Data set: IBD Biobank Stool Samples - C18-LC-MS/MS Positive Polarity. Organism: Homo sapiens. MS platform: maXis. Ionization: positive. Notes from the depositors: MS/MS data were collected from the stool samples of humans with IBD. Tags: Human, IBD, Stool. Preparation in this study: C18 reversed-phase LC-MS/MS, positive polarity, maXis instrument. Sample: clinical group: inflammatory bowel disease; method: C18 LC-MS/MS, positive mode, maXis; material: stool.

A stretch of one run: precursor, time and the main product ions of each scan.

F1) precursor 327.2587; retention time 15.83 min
Intense: 327.259, 233.919. Moderate: 325.242, 220.891, 230.896, 261.918, 215.908, 210.901, 194.887, 251.935, 243.905, 245.902, 279.929, 256.913, 238.900, 234.922, 232.882, 212.902, 265.229, 192.888, 222.885, 204.870.

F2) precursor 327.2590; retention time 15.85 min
Intense: 327.258. Moderate: 215.906, 243.909, 233.919, 245.901, 220.886, 115.976, 325.246, 217.910, 194.885, 192.891, 116.984, 258.911, 232.884, 158.981, 212.901, 238.904, 240.899, 210.904, 325.709, 220.933, 174.889.

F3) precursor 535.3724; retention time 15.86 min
Intense: 535.372. Moderate: 453.828, 426.837, 291.835, 533.540, 424.841, 308.835, 451.827, 280.946, 491.291, 381.842, 316.819, 81.035, 395.101, 355.031, 318.817, 230.161, 427.171, 319.013, 342.215, 318.846, 363.822.

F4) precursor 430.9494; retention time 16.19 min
Intense: 158.977, 226.972. Moderate: 90.984, 184.903, 294.966, 429.351. Faint: 309.112, 169.122, 308.710, 405.090, 269.080, 161.032, 395.122, 267.082, 160.986, 314.934, 125.082, 268.084, 227.048, 237.148, 295.967, 298.057.

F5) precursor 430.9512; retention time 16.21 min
Intense: 158.978. Moderate: 226.972, 184.905. Faint: 250.907, 65.958, 227.010, 356.262, 112.054, 133.125, 294.967, 370.273, 227.048, 308.299, 66.898, 215.161, 219.145, 297.101, 365.123, 160.985, 270.080, 227.974, 239.988.

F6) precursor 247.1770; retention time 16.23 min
Intense: 124.092. Moderate: 148.093, 107.064. Faint: 125.096, 165.121, 189.123, 149.095, 206.148, 190.124, 163.099.

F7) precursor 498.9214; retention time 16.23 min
Intense: 158.970. Moderate: 226.961, 252.883, 184.892, 158.994, 227.962, 160.974. Faint: 320.882, 292.079, 177.123, 372.811, 107.977, 297.121, 496.342, 383.842, 430.051, 118.029, 227.002, 188.919, 52.056, 123.053, 172.117.

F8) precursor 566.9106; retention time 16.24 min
Intense: 226.960, 158.972. Moderate: 252.887, 90.978, 432.172. Faint: 565.140, 99.875, 334.959, 458.922, 227.967, 296.974, 276.277, 158.012, 184.899, 220.036, 353.247, 248.862, 262.848, 294.175, 225.093, 226.999, 457.850.

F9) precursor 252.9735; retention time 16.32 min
Intense: 115.963, 117.960. Moderate: 208.881, 119.956, 118.957, 153.063. Faint: 167.865, 190.869, 142.004, 92.117, 237.110, 133.970, 184.096, 223.878, 116.963, 206.885, 113.965, 120.956, 125.960, 215.890, 97.950, 112.956.

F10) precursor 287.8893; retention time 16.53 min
Intense: 190.873, 172.861, 226.895. Moderate: 208.884, 200.867, 189.874, 201.865, 174.899, 180.890, 156.866, 202.873, 191.887, 188.880, 143.882, 168.992, 173.872, 128.873, 191.868, 157.895, 206.886, 197.892, 236.878.

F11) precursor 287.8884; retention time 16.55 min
Intense: 190.872, 172.861, 208.883, 200.867. Moderate: 226.894, 128.874, 218.871, 174.898, 162.877, 127.887, 180.892, 201.863, 173.861, 127.861, 157.899, 113.963, 131.000, 97.967, 124.088, 228.871, 179.881, 254.890.

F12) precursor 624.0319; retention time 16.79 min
Intense: 622.029. Moderate: 540.005. Faint: 477.991, 558.017, 393.971, 475.992, 624.035, 455.985, 331.952, 413.978.

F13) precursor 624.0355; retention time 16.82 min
Intense: 622.029. Moderate: 540.005. Faint: 477.990, 393.971, 558.015, 475.994, 624.034, 415.973, 413.977.

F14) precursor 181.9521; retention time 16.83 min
Intense: 97.969. Moderate: 141.958, 113.964, 118.943, 100.932, 128.938. Faint: 159.977, 117.952, 131.974, 123.893, 111.969, 157.975, 95.973, 101.948, 136.951, 137.966, 127.976, 145.956, 98.967, 119.946, 97.093, 126.976.

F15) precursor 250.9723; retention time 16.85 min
Intense: 115.960. Moderate: 133.968, 113.964, 117.960, 97.990. Faint: 170.956, 120.844, 163.045, 191.054, 193.978, 112.898, 151.040, 188.970, 145.918, 147.029, 212.796, 125.959, 177.916, 244.910, 107.050, 117.027, 192.913.

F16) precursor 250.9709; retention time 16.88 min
Intense: 115.960. Moderate: 133.970, 113.961, 152.944, 117.959, 114.968, 88.891. Faint: 224.133, 142.972, 115.877, 126.963, 176.978, 220.895, 97.990, 166.977, 203.142, 145.009, 99.986, 205.016, 150.928, 156.893, 189.971.

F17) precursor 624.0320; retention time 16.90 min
Intense: 622.029. Moderate: 540.005. Faint: 477.990, 558.017, 393.971, 475.992, 624.033, 415.973, 455.987, 413.975.
